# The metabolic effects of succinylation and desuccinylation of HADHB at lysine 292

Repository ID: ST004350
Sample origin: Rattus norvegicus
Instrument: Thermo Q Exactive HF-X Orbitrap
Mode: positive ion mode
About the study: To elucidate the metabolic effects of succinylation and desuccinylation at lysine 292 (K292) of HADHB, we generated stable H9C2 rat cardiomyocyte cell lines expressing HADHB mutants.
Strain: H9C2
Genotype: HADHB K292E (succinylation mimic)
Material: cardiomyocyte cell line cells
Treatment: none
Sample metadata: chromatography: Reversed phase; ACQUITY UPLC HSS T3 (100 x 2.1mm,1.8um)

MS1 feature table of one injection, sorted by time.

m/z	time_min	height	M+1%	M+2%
617.9458	2.97	9.9e6	-	-
262.1114	2.97	7.2e6	-	-
560.9915	2.97	6.0e6	87	-
406.7477	2.97	5.3e6	44	-
398.2234	2.97	2.3e6	-	-
427.2326	2.97	2.1e6	-	-
580.3269	2.97	1.9e6	-	-
435.2508	2.97	1.6e6	-	-
408.8822	2.97	1.4e6	-	-
105.0339	2.97	1.1e6	-	-
298.9212	2.97	1.0e6	-	-
428.9866	2.97	1.0e6	-	-
623.4486	2.97	1.0e6	-	-
618.0769	2.98	7.9e6	-	-
508.2749	2.98	2.4e6	-	-
931.1475	2.98	2.0e6	162	-
410.8860	2.98	1.3e6	84	-
548.8053	2.98	9.2e5	-	-
404.5852	2.99	1.0e7	82	-
84.0812	2.99	8.2e6	-	-
618.2010	2.99	5.8e6	-	-
549.3991	2.99	5.3e6	-	-
549.2879	2.99	4.6e6	98	-
617.6992	2.99	2.9e6	-	-
549.7306	2.99	1.8e6	-	-
307.1630	2.99	1.7e6	-	-
558.2762	2.99	1.7e6	80	-
389.8747	2.99	1.4e6	93	-
129.0914	2.99	1.2e6	-	-
823.7641	2.99	1.1e6	-	-
409.1844	3.00	7.6e6	18	-
617.8224	3.00	6.8e6	76	-
606.3704	3.00	5.9e6	66	-
706.0840	3.00	4.1e6	-	-
647.0161	3.00	3.3e6	101	-
144.1750	3.00	2.8e6	-	-
388.7338	3.00	2.5e6	31	-
435.7487	3.00	2.2e6	-	-
706.5153	3.00	1.9e6	-	-
388.9858	3.00	1.7e6	-	-
727.0208	3.00	1.5e6	120	-
705.7918	3.00	1.2e6	-	-
706.6560	3.00	1.2e6	-	-
565.2952	3.00	1.2e6	-	-
271.0772	3.00	1.1e6	-	-
113.0964	3.00	1.1e6	-	-
502.5179	3.00	1.0e6	-	-
549.5094	3.01	5.2e6	-	-
706.2246	3.01	3.4e6	-	-
347.6982	3.01	2.6e6	45	-
453.2604	3.01	2.5e6	44	-
549.1782	3.01	2.4e6	-	-
370.1993	3.01	1.5e6	-	-
508.5267	3.01	1.3e6	-	-
823.5992	3.01	1.1e6	-	-
757.4139	3.01	1.0e6	117	-
430.2649	3.03	2.3e6	-	-
706.3646	3.03	2.2e6	-	-
493.2638	3.03	2.1e6	-	-
757.6610	3.03	2.0e6	53	-
292.2123	3.03	1.9e6	-	-
638.3284	3.03	1.9e6	-	-
306.9120	3.03	1.8e6	-	-
449.6457	3.03	1.8e6	-	-
461.2550	3.03	1.5e6	-	-
355.5127	3.03	1.3e6	63	-
449.4457	3.03	1.3e6	-	-
626.3072	3.03	1.2e6	-	-
428.5082	3.03	1.1e6	-	-
152.9949	3.03	9.9e5	-	-
292.1320	3.03	9.0e5	-	-
355.9444	3.04	9.8e6	24	-
705.9430	3.04	2.5e6	-	-
366.8927	3.04	2.3e6	80	-
594.8042	3.04	2.2e6	65	-
502.7723	3.04	1.7e6	51	-
449.8468	3.04	1.7e6	-	-
479.2703	3.04	1.7e6	-	-
422.7331	3.04	1.6e6	-	-
618.4485	3.04	1.4e6	-	-
432.2503	3.04	1.2e6	-	-
501.6050	3.04	1.2e6	-	-
473.9232	3.05	5.8e6	69	-
419.2278	3.05	3.6e6	26	-
638.7948	3.05	2.4e6	97	-
721.3729	3.05	1.7e6	66	-
352.1898	3.05	1.2e6	-	-
213.1100	3.05	9.6e5	-	-
493.7050	3.07	2.1e6	49	-
438.6440	3.07	2.0e6	-	-
413.7542	3.07	1.7e6	-	-
255.1206	3.07	1.3e6	-	-
549.8426	3.07	1.2e6	-	-
422.8209	3.07	1.2e6	-	-
341.8662	3.07	1.1e6	-	-
188.1282	3.07	1.0e6	-	-
472.9188	3.07	9.6e5	-	-
434.0303	3.08	1.0e7	-	-
433.8312	3.08	9.3e6	-	-
434.2291	3.08	7.3e6	-	-
